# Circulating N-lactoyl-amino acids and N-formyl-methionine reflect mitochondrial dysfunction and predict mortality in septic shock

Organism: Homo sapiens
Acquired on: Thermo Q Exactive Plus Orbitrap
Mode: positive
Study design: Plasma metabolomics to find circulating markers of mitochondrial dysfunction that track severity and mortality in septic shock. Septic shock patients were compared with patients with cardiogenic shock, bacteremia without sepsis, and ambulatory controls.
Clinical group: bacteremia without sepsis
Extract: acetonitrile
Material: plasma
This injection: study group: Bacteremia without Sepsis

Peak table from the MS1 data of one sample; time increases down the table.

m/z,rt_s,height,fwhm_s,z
901.804,109,7.1e4,14,-
490.291,109,6.8e4,5,-
356.124,109,6.6e4,16,-
219.174,109,6.1e4,5,-
116.107,109,5.8e4,10,-
157.050,110,1.3e6,11,1
266.123,110,1.1e6,12,1
501.307,110,9.9e5,8,-
144.102,110,9.6e5,11,1
392.091,110,8.2e5,10,1
205.143,110,4.3e5,8,-
111.008,110,4.2e5,8,-
398.326,110,4.0e5,7,1
175.060,110,4.0e5,12,-
452.277,110,2.0e5,6,-
298.155,110,1.8e5,11,-
115.039,110,1.7e5,12,-
647.512,110,1.6e5,6,-
880.590,110,1.5e5,5,-
499.320,110,1.4e5,7,-
999.600,110,1.2e5,5,-
603.534,110,1.2e5,8,-
538.260,110,1.2e5,17,-
167.094,110,1.1e5,8,-
168.065,110,1.1e5,24,-
172.097,110,8.9e4,40,-
822.753,110,8.3e4,12,-
450.321,110,8.2e4,5,-
95.049,110,7.5e4,12,-
429.161,110,7.5e4,5,-
109.065,110,7.4e4,13,-
129.018,110,7.3e4,8,-
898.784,110,7.0e4,19,-
151.112,111,1.0e6,23,1
346.156,111,6.2e5,12,1
86.060,111,4.5e5,10,-
372.311,111,3.4e5,7,1
225.999,111,3.4e5,14,-
149.071,111,2.6e5,11,-
152.071,111,2.3e5,14,-
585.261,111,2.0e5,7,-
169.097,111,1.9e5,12,-
286.127,111,1.6e5,25,-
389.268,111,1.3e5,10,-
333.075,111,1.1e5,7,-
394.295,111,1.1e5,10,-
192.159,111,9.9e4,13,-
436.306,111,9.2e4,11,-
332.262,111,8.2e4,5,-
182.081,111,8.0e4,12,-
396.311,111,7.9e4,5,-
271.079,113,1.2e6,13,1
213.098,113,7.4e5,13,1
370.295,113,6.9e5,8,-
522.287,113,5.7e5,17,1
115.050,113,4.1e5,10,-
876.800,113,1.9e5,35,-
182.069,113,1.8e5,13,-
848.770,113,1.8e5,24,-
287.053,113,1.8e5,13,-
123.080,113,1.5e5,19,-
875.789,113,1.4e5,21,-
330.246,113,1.3e5,12,-
222.099,113,1.2e5,12,-
337.142,113,1.2e5,30,-
349.139,113,1.1e5,25,-
725.556,113,1.0e5,19,-
200.997,113,9.9e4,51,-
552.403,113,8.2e4,23,-
250.129,113,8.0e4,11,-
266.173,113,7.6e4,26,-
447.310,113,7.1e4,18,-
139.112,113,6.6e4,20,-
121.101,113,6.4e4,20,-
551.390,113,6.1e4,26,-
599.249,113,5.7e4,16,-
123.117,114,1.1e6,22,1
141.066,114,3.2e5,12,-
117.055,114,2.0e5,12,-
605.237,114,1.3e5,14,-
185.103,114,1.0e5,8,-
233.102,114,1.0e5,12,-
245.070,114,1.0e5,13,-
187.144,114,7.3e4,10,-
155.107,114,6.8e4,12,-
369.283,114,6.8e4,24,-
127.075,114,6.6e4,17,-
93.021,114,6.3e4,50,-
641.308,114,6.3e4,10,-
341.166,114,5.5e4,6,-
297.138,115,1.3e5,18,-
165.077,115,8.6e4,6,-
184.170,116,9.7e4,11,-
197.081,116,8.9e4,13,-
178.090,116,8.5e4,11,-
81.034,116,8.0e4,12,-
255.084,116,6.1e4,8,-
175.087,117,1.4e6,18,1
158.060,117,1.7e5,18,-
283.175,117,1.6e5,13,-
180.138,117,1.1e5,13,-
132.044,117,8.1e4,18,-
141.091,117,8.0e4,14,-
202.144,117,7.5e4,26,-
195.123,119,5.6e5,12,1
300.202,119,4.2e5,13,1
198.149,119,1.5e5,24,-
566.322,119,1.3e5,13,-
268.152,119,1.0e5,18,-
562.327,119,7.4e4,31,-
239.149,120,4.9e5,13,1
344.228,120,4.8e5,14,1
260.186,120,3.8e5,24,-
216.069,120,2.7e5,12,-
216.159,120,2.3e5,17,-
256.175,120,2.2e5,13,-
173.071,120,1.3e5,36,-
476.306,120,1.3e5,20,-
298.097,120,1.2e5,14,-
101.060,120,1.2e5,20,-
549.374,120,7.1e4,26,-
133.086,120,5.9e4,10,-
388.254,121,3.8e5,16,1
222.170,121,3.3e5,13,-
165.066,121,2.9e5,12,-
242.175,121,2.8e5,26,-
376.096,121,1.9e5,28,-
302.215,121,1.6e5,16,-
185.136,121,1.6e5,12,-
98.060,121,1.3e5,16,-
177.112,121,1.2e5,11,-
522.223,121,1.1e5,26,-
89.060,121,9.7e4,11,-
105.070,121,7.4e4,25,-
199.094,121,6.8e4,14,-
215.125,121,6.1e4,12,-
133.101,122,4.2e5,22,-
143.118,122,3.9e5,13,-
432.280,122,2.3e5,17,-
223.084,122,2.2e5,12,-
186.126,122,2.1e5,13,-
585.269,122,1.7e5,16,1
569.342,122,1.3e5,28,-
159.102,122,1.1e5,12,-
877.804,122,1.1e5,31,-
230.186,122,1.0e5,14,-
296.135,122,1.0e5,12,-
137.063,122,8.2e4,16,-
212.092,122,5.9e4,30,-
327.201,122,5.8e4,12,-
207.110,123,1.0e6,13,1
243.182,123,9.8e5,13,1
151.097,123,8.6e5,12,1
125.107,123,7.4e5,13,1
168.123,123,2.4e5,12,-
199.108,123,2.0e5,11,-
250.201,123,1.7e5,14,-
173.078,123,1.5e5,11,-
79.021,123,1.0e5,8,-
184.097,123,7.5e4,26,-
167.118,123,5.8e4,11,-
212.118,125,2.8e5,19,-
141.127,125,2.3e5,13,-
904.590,125,1.4e5,12,1
111.080,125,1.1e5,20,-
627.534,125,8.0e4,8,-
101.035,125,7.9e4,10,-
76.076,125,7.4e4,10,-
903.819,125,6.5e4,16,-
805.458,125,6.2e4,10,-
318.134,125,6.0e4,18,-
502.331,125,5.9e4,24,-
318.239,126,7.4e4,14,-
155.081,126,6.2e4,20,-
173.128,127,1.8e5,13,-
86.060,128,3.8e5,5,-
603.535,128,9.0e4,14,-
357.282,128,7.0e4,26,-
599.285,128,6.9e4,36,-
116.071,129,5.0e5,12,-
153.059,129,3.1e5,10,-
75.055,129,2.2e5,24,-
105.037,129,1.3e5,8,-
462.202,129,1.3e5,42,-
282.168,129,1.3e5,19,-
153.057,129,1.2e5,8,-
167.094,129,1.0e5,12,-
147.055,129,8.1e4,42,-
850.783,129,8.0e4,28,-
574.317,129,7.3e4,19,-
878.573,129,7.0e4,8,-
220.060,129,6.8e4,18,-
250.093,129,6.7e4,12,-
590.453,129,6.5e4,11,-
808.485,129,6.4e4,14,-
901.803,129,5.6e4,12,-
86.060,131,5.6e5,7,-
194.104,131,4.7e5,11,-
123.047,131,3.2e5,10,-
167.074,131,3.1e5,12,-
